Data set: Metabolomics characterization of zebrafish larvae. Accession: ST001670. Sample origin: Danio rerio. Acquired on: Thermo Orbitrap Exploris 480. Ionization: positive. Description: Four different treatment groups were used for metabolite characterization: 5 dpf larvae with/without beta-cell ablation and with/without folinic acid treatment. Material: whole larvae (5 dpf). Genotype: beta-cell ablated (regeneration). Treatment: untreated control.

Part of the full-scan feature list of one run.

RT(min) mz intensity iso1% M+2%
7.70 288.096 1.6e5 - -
7.70 331.092 1.4e5 - -
7.70 293.146 1.3e5 - -
7.70 210.072 1.2e5 - -
7.70 152.081 1.2e5 - -
7.70 439.117 1.1e5 - -
7.70 156.091 8.5e4 - -
7.70 193.155 7.9e4 - -
7.72 169.058 7.4e5 - -
7.72 222.029 5.8e5 - -
7.72 440.120 4.6e5 - -
7.72 198.052 3.4e5 - -
7.72 242.115 3.3e5 - -
7.72 275.081 2.3e5 - -
7.72 238.045 2.1e5 - -
7.72 229.067 2.0e5 - -
7.72 399.129 1.9e5 - -
7.72 362.133 1.8e5 - -
7.72 153.090 1.8e5 - -
7.72 325.092 1.5e5 - -
7.72 254.019 1.3e5 - -
7.72 222.077 1.3e5 - -
7.72 182.092 1.0e5 - -
7.72 425.266 8.9e4 - -
7.72 198.124 7.8e4 - -
7.72 107.078 7.7e4 - -
7.73 341.128 2.1e5 - -
7.73 185.071 1.7e5 - -
7.73 200.197 9.2e4 - -
7.74 196.073 1.1e5 - -
7.74 204.098 9.9e4 - -
7.75 213.124 5.3e5 - -
7.75 385.129 3.9e5 13 -
7.75 361.183 3.3e5 20 -
7.75 262.051 2.5e5 - -
7.75 102.091 1.7e5 - -
7.75 86.096 1.1e5 - -
7.75 120.102 8.1e4 - -
7.75 212.120 7.4e4 - -
7.75 171.113 7.2e4 - -
7.76 256.150 2.8e5 - -
7.76 258.145 2.2e5 - -
7.76 276.155 2.0e5 - -
7.76 322.188 1.1e5 - -
7.77 110.057 1.8e5 - -
7.77 377.203 1.8e5 16 -
7.77 418.230 1.3e5 - -
7.77 384.150 1.0e5 - -
7.77 83.060 8.2e4 - -
7.77 150.076 7.3e4 - -
7.78 432.122 4.1e5 19 -
7.78 88.039 3.6e5 - -
7.78 87.055 3.3e5 - -
7.78 259.085 2.5e5 - -
7.78 267.070 2.4e5 - -
7.78 163.071 1.6e5 - -
7.78 338.182 8.7e4 - -
7.78 116.034 8.1e4 - -
7.78 231.049 8.0e4 - -
7.78 401.214 8.0e4 - -
7.78 249.059 7.7e4 - -
7.79 139.068 5.9e5 - -
7.79 192.123 5.9e5 - -
7.79 168.077 4.2e5 12 -
7.79 333.177 2.6e5 13 -
7.79 389.215 2.6e5 18 -
7.79 277.109 2.4e5 - -
7.79 185.114 2.0e5 - -
7.79 260.102 2.0e5 - -
7.79 285.176 1.6e5 - -
7.79 202.065 9.9e4 - -
7.79 204.086 9.5e4 - -
7.79 371.113 9.4e4 - -
7.79 327.112 7.8e4 - -
7.81 441.155 3.2e5 16 -
7.81 298.097 9.0e4 - -
7.82 242.135 6.8e5 - -
7.82 98.071 6.5e5 - -
7.82 124.087 2.8e5 - -
7.82 241.131 1.3e5 - -
7.82 227.114 1.0e5 - -
7.82 391.194 8.4e4 - -
7.83 386.113 1.7e5 - -
7.83 173.092 1.5e5 - -
7.83 338.145 1.5e5 - -
7.83 115.087 1.1e5 - -
7.83 190.082 9.8e4 - -
7.84 198.087 4.3e5 - -
7.84 282.156 1.7e5 - -
7.84 253.130 1.5e5 - -
7.84 159.088 1.1e5 - -
7.84 103.087 9.4e4 - -
7.84 360.221 8.1e4 - -
7.84 119.081 7.5e4 - -
7.85 264.119 5.3e5 11 -
7.85 363.188 2.3e5 13 -
7.88 88.076 7.7e5 5 -
7.88 101.017 8.8e4 - -
7.89 174.087 9.1e4 - -
7.90 266.124 4.5e5 14 -
